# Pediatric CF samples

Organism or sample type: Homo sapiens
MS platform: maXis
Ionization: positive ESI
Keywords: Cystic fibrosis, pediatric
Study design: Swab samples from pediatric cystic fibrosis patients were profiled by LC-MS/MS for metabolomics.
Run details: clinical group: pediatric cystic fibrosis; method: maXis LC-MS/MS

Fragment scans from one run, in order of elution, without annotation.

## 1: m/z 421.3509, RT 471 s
89.0568 = 5.84, 134.9814 = 18.02, 152.9913 = 82.32, 162.9765 = 46.83, 180.9863 = 100.00, 198.9961 = 13.27

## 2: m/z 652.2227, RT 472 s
337.1028 = 100.00, 338.1071 = 22.25, 365.1346 = 23.65, 366.1347 = 5.82

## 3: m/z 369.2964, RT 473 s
136.1157 = 9.78, 149.0943 = 5.62, 189.0330 = 6.98, 221.0641 = 11.60, 229.1222 = 11.77, 261.0949 = 8.70, 283.2312 = 7.07, 350.3444 = 5.89, 367.1299 = 8.42, 369.2944 = 100.00

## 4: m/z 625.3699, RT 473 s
133.0809 = 5.31, 311.2527 = 22.56, 325.1969 = 10.80, 337.1028 = 100.00, 338.1064 = 15.71, 399.3622 = 4.09, 427.3536 = 6.03

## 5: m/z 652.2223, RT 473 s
337.1023 = 100.00, 338.1057 = 19.53, 365.1342 = 16.92

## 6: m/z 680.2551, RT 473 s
337.1035 = 44.34, 338.1072 = 10.78, 365.1346 = 100.00, 366.1400 = 20.41, 677.4792 = 13.64, 678.4854 = 6.16

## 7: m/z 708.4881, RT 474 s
190.1042 = 16.89, 355.2791 = 7.46, 365.1345 = 100.00, 366.1378 = 15.31, 369.2945 = 7.86, 510.4145 = 12.87, 528.4244 = 98.54, 529.4266 = 25.12, 530.4354 = 8.16, 546.4345 = 9.52

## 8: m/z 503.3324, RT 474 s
135.1143 = 4.86, 443.3361 = 4.97, 485.3262 = 5.63, 501.3723 = 100.00, 503.3337 = 23.07

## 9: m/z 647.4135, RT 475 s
149.0571 = 22.80, 337.1024 = 100.00, 338.1062 = 5.02, 527.1664 = 7.87, 647.4141 = 21.80

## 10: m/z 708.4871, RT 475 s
154.0831 = 9.31, 172.0923 = 8.86, 337.1029 = 7.25, 355.2768 = 7.39, 365.1344 = 100.00, 366.1355 = 21.17, 369.2934 = 6.35, 510.4152 = 15.11, 528.4244 = 73.39, 529.4241 = 18.59

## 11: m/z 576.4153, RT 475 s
261.1076 = 10.27, 337.1021 = 17.40, 338.1063 = 7.30, 365.1281 = 8.62, 366.1413 = 6.28, 397.3444 = 100.00, 398.3486 = 27.24, 576.4157 = 43.19

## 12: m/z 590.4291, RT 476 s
105.0309 = 6.80, 127.1227 = 6.98, 147.0847 = 7.82, 163.0709 = 14.80, 337.1017 = 27.92, 338.1053 = 9.85, 409.3457 = 25.84, 410.3500 = 11.22, 587.3787 = 7.76, 590.4294 = 100.00

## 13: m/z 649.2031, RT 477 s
149.0563 = 5.90, 337.1027 = 100.00, 338.1059 = 15.76, 365.1295 = 5.12, 647.4251 = 4.30, 649.2026 = 27.08

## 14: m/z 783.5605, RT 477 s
127.1469 = 6.67, 184.0693 = 9.73, 211.1212 = 6.23, 355.2776 = 100.00, 356.2838 = 12.23, 451.2649 = 40.99, 452.2649 = 9.83, 766.1295 = 5.80, 779.5764 = 5.70, 781.5640 = 12.81

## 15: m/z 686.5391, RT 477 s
133.0822 = 17.47, 151.0931 = 9.11, 177.1101 = 7.01, 221.1370 = 6.77, 233.0744 = 10.78, 337.1000 = 21.35, 355.2808 = 100.00, 356.2824 = 25.68, 369.2956 = 10.18, 370.3072 = 12.16

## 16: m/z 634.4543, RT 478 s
105.0298 = 6.50, 131.0815 = 5.06, 149.0558 = 5.22, 311.2553 = 9.66, 337.1045 = 42.91, 338.1013 = 15.29, 345.2293 = 6.12, 631.4208 = 35.89, 632.4256 = 21.29, 634.4561 = 100.00

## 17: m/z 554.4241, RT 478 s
95.0477 = 7.95, 117.0652 = 7.88, 140.1122 = 9.06, 189.1076 = 7.68, 255.2284 = 100.00, 256.2363 = 19.10, 267.1524 = 18.38, 311.2485 = 18.19, 327.1946 = 8.93, 551.3629 = 8.27

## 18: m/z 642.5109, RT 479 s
81.0623 = 11.83, 149.0553 = 67.53, 179.1015 = 18.33, 325.1892 = 37.82, 325.2729 = 29.59, 326.1925 = 29.00, 337.1042 = 100.00, 338.1049 = 57.71, 355.2794 = 14.16, 415.2483 = 25.22

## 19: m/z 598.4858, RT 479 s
151.1090 = 5.27, 161.1108 = 4.30, 228.0408 = 4.24, 308.2211 = 4.85, 311.2530 = 100.00, 312.2572 = 12.03

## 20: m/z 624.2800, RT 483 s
105.0311 = 10.90, 133.0862 = 8.01, 163.0723 = 81.01, 177.1059 = 6.32, 311.2510 = 23.73, 312.2548 = 6.32, 337.1025 = 100.00, 338.1045 = 17.19, 365.1351 = 6.38, 429.3720 = 8.78

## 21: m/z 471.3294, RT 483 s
95.0801 = 4.64, 137.1320 = 10.93, 149.1307 = 5.92, 193.0555 = 4.92, 245.1852 = 5.46, 246.1546 = 5.19, 344.9674 = 4.96, 456.3547 = 5.83, 469.3344 = 5.96, 471.3298 = 100.00

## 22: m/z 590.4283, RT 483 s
261.2183 = 11.65, 275.0798 = 9.32, 337.1027 = 36.81, 338.1036 = 16.73, 395.3612 = 10.35, 397.3455 = 9.39, 411.3589 = 15.63, 475.1415 = 9.94, 587.4184 = 9.87, 590.4319 = 100.00

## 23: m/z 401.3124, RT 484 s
311.2949 = 12.85, 399.3075 = 100.00, 401.3125 = 4.48

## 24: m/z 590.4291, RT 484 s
95.0861 = 11.07, 149.0600 = 9.54, 337.1042 = 33.29, 338.1058 = 10.23, 409.3414 = 32.13, 410.3476 = 12.37, 411.3574 = 25.33, 587.3539 = 10.45, 588.4053 = 10.38, 590.4270 = 100.00

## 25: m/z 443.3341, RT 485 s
95.0809 = 6.79, 106.0827 = 5.00, 121.0625 = 11.04, 123.0763 = 8.70, 167.0655 = 8.58, 173.0935 = 7.29, 187.1445 = 7.24, 195.1111 = 5.75, 441.3231 = 6.71, 443.3326 = 100.00

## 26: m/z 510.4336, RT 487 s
85.0976 = 45.17, 133.0851 = 100.00, 165.1212 = 43.62, 255.2307 = 72.97, 303.1938 = 45.17, 365.1336 = 66.05, 395.3295 = 52.51, 427.3148 = 47.49, 429.3359 = 68.32, 507.3163 = 44.00

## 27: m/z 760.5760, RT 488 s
89.0554 = 42.97, 133.0817 = 100.00, 177.1086 = 64.26, 184.0723 = 31.62, 285.2744 = 36.87, 337.0984 = 96.19, 338.1031 = 31.71, 451.2635 = 76.32, 743.5485 = 37.52, 760.5660 = 53.56

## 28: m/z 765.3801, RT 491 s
337.1013 = 37.77, 338.1064 = 8.44, 365.1297 = 4.62, 421.3318 = 4.01, 451.2639 = 100.00, 452.2712 = 20.65, 453.2699 = 5.26

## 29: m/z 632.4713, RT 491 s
133.0787 = 40.74, 202.0390 = 26.78, 211.1334 = 25.46, 289.2588 = 38.43, 337.1018 = 100.00, 338.1327 = 31.36, 365.1299 = 33.19, 613.4075 = 42.37, 614.4132 = 39.75, 629.4064 = 30.87

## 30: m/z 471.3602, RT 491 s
109.0976 = 13.88, 159.0750 = 8.00, 177.1244 = 7.31, 201.1191 = 7.62, 229.1606 = 7.69, 281.1953 = 7.44, 283.1643 = 8.62, 289.1705 = 7.44, 345.2632 = 8.00, 471.3629 = 100.00

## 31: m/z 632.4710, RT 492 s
165.0878 = 49.47, 201.0321 = 23.58, 207.1391 = 17.88, 289.2514 = 49.07, 333.2724 = 100.00, 337.1007 = 45.94, 613.4017 = 45.42, 614.4167 = 26.02, 629.4250 = 23.31, 630.4347 = 17.88

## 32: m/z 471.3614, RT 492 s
109.0974 = 12.71, 137.1254 = 6.82, 163.1422 = 9.16, 165.1270 = 6.27, 185.1303 = 6.71, 313.2408 = 7.66, 383.3290 = 12.66, 453.3279 = 10.05, 456.3678 = 6.55, 471.3639 = 100.00

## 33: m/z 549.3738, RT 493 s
121.0972 = 4.94, 137.0506 = 4.99, 233.0760 = 22.89, 237.1394 = 5.39, 337.1015 = 100.00, 338.1136 = 22.94, 546.3445 = 11.22, 546.4069 = 17.30, 547.3580 = 30.88, 549.3757 = 85.06

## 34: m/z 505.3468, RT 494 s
142.0846 = 6.27, 173.1267 = 5.87, 267.7036 = 6.79, 293.1694 = 6.56, 305.1313 = 5.93, 465.3324 = 5.76, 502.3780 = 28.59, 503.3420 = 14.89, 503.3834 = 17.35, 505.3490 = 100.00

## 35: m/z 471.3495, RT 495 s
110.1017 = 11.60, 177.1263 = 10.69, 245.1868 = 10.46, 383.3235 = 27.69, 384.3311 = 14.04, 425.3399 = 20.35, 426.3388 = 9.95, 435.3262 = 11.49, 453.3335 = 100.00, 454.3354 = 29.86

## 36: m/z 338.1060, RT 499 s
136.1094 = 4.40, 150.0881 = 13.96, 152.1050 = 5.86, 194.0775 = 5.88, 195.0854 = 11.05, 224.1249 = 100.00, 225.1280 = 17.49, 336.2471 = 10.44

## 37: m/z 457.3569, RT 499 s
95.0827 = 48.73, 109.0952 = 38.10, 135.1130 = 100.00, 159.1118 = 38.28, 161.1334 = 30.54, 175.1450 = 30.54, 201.1668 = 35.38, 259.2050 = 43.89, 421.3337 = 73.08, 422.3447 = 44.28

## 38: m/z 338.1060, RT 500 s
150.0904 = 11.02, 152.1013 = 7.59, 195.0873 = 21.14, 224.1247 = 100.00, 225.1274 = 12.61, 336.2530 = 12.40

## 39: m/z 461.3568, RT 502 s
153.0886 = 93.98, 157.0993 = 56.66, 159.1183 = 59.81, 185.1292 = 62.32, 191.1033 = 72.78, 197.1267 = 88.90, 225.1582 = 91.76, 239.1716 = 94.63, 285.1804 = 59.49, 425.3384 = 100.00

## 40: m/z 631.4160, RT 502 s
135.1162 = 9.69, 317.1754 = 5.53, 337.1034 = 15.66, 365.1368 = 6.01, 431.3860 = 6.87, 448.3434 = 5.22, 507.3144 = 6.56, 629.4002 = 15.82, 629.4446 = 6.32, 631.4173 = 100.00

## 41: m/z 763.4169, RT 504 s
301.1472 = 4.86, 318.1780 = 4.72, 337.1024 = 18.66, 338.1024 = 10.05, 365.1255 = 12.00, 449.2993 = 100.00, 450.3048 = 40.89, 467.2152 = 5.08, 761.4770 = 10.09, 761.5201 = 9.59

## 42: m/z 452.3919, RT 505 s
89.0561 = 68.31, 137.1186 = 56.98, 145.1008 = 72.85, 149.0927 = 55.08, 173.1314 = 75.83, 199.1454 = 57.71, 233.1569 = 67.19, 239.1449 = 57.37, 437.3359 = 100.00, 450.3015 = 73.19

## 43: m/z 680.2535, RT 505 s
337.1030 = 50.34, 338.1054 = 11.27, 365.1335 = 100.00, 366.1367 = 22.13, 367.1375 = 5.25

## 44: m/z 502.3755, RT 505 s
111.0729 = 10.75, 127.0282 = 12.28, 137.0947 = 12.18, 149.1262 = 10.44, 227.1251 = 11.26, 233.0804 = 19.55, 377.1985 = 13.72, 485.3291 = 11.05, 499.3681 = 16.18, 502.3782 = 100.00

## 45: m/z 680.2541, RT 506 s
337.1029 = 45.14, 338.1066 = 7.82, 365.1336 = 100.00, 366.1371 = 22.19

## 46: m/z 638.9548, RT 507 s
175.1268 = 23.44, 309.2750 = 14.17, 325.1966 = 100.00, 337.1036 = 85.89, 338.1063 = 13.65, 365.1305 = 13.65, 389.2427 = 13.77, 411.3560 = 19.57, 605.4313 = 12.66, 637.4196 = 17.52

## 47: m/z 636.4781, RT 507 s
157.1202 = 13.95, 175.1337 = 23.61, 233.1812 = 18.04, 325.1946 = 36.91, 337.1051 = 100.00, 338.1098 = 18.75, 395.3593 = 12.93, 411.3618 = 16.56, 633.4291 = 19.64, 634.4235 = 13.82

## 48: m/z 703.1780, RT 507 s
117.0904 = 8.91, 163.0734 = 12.35, 165.0756 = 8.96, 175.1308 = 13.44, 233.1738 = 17.40, 365.1349 = 100.00, 391.2789 = 11.63, 700.4511 = 15.39, 701.3860 = 11.01, 701.4553 = 21.12

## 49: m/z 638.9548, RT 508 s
115.0731 = 16.06, 117.0884 = 22.99, 233.1726 = 17.41, 291.2087 = 21.07, 292.2230 = 14.82, 309.2787 = 25.81, 325.1957 = 58.35, 337.1024 = 100.00, 395.3604 = 17.57, 447.2826 = 15.58

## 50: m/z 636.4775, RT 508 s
117.0906 = 30.49, 175.1321 = 46.24, 233.1714 = 32.76, 291.2148 = 17.29, 325.1948 = 63.13, 337.1017 = 100.00, 633.3297 = 20.51, 633.4418 = 38.18, 634.3412 = 22.79, 634.4622 = 23.93

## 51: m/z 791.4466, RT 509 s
337.1017 = 100.00, 347.3072 = 20.98, 365.1336 = 51.61, 369.2961 = 27.05, 427.3170 = 19.34, 449.3051 = 67.63, 450.3035 = 25.32, 467.3171 = 21.59, 478.3323 = 21.77, 789.5208 = 21.25

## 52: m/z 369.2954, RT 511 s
124.0813 = 8.30, 139.0727 = 6.49, 144.1747 = 8.38, 148.1187 = 6.98, 149.1237 = 8.14, 176.0230 = 8.87, 253.1095 = 6.82, 271.1710 = 8.05, 281.2380 = 7.81, 369.2952 = 100.00

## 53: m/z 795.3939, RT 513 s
337.1029 = 32.35, 338.1121 = 7.23, 365.1351 = 6.46, 481.2767 = 100.00, 482.2775 = 25.24, 483.2925 = 5.90, 601.3120 = 4.28, 793.5245 = 4.61

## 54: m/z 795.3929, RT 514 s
135.0786 = 4.64, 337.1038 = 38.35, 338.1056 = 5.81, 365.1416 = 5.89, 481.2761 = 100.00, 482.2796 = 22.62, 483.2790 = 5.30, 793.5263 = 4.01

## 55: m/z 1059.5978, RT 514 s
133.0901 = 5.63, 467.3813 = 5.58, 589.3470 = 5.68, 601.3063 = 100.00, 602.3141 = 36.50, 603.3102 = 5.32, 613.4071 = 5.37, 812.6785 = 5.37, 1057.6533 = 12.04, 1057.7654 = 7.24

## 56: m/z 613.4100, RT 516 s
137.1333 = 4.56, 180.9861 = 9.01, 263.2363 = 4.75, 279.2289 = 4.83, 317.1732 = 8.22, 337.1021 = 6.35, 340.2281 = 5.63, 413.3702 = 5.51, 611.4044 = 7.60, 613.4092 = 100.00

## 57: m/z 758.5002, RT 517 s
184.0710 = 6.59, 277.2126 = 5.76, 337.1064 = 13.26, 338.1029 = 6.06, 365.1284 = 10.80, 417.2934 = 5.08, 443.2536 = 6.63, 445.2310 = 21.86, 446.2348 = 5.42, 758.5024 = 100.00

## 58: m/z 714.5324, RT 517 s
133.0835 = 21.01, 171.0965 = 11.87, 260.2340 = 17.68, 283.2616 = 100.00, 284.2644 = 16.31, 337.1031 = 40.21, 365.1553 = 11.53, 366.1431 = 13.40, 400.2912 = 12.47, 504.3218 = 11.96

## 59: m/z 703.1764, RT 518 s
117.0883 = 19.53, 163.0745 = 16.85, 233.1718 = 30.40, 337.1102 = 18.30, 365.1333 = 100.00, 367.2693 = 15.39, 447.2941 = 18.24, 542.4376 = 15.33, 679.4577 = 16.85, 701.4789 = 25.02

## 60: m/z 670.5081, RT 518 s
133.0800 = 13.11, 149.0540 = 6.18, 283.2603 = 100.00, 284.2639 = 25.42, 285.2588 = 7.67, 337.1022 = 17.50, 365.1354 = 13.11, 366.1420 = 7.18, 635.4298 = 7.14, 668.4173 = 5.76
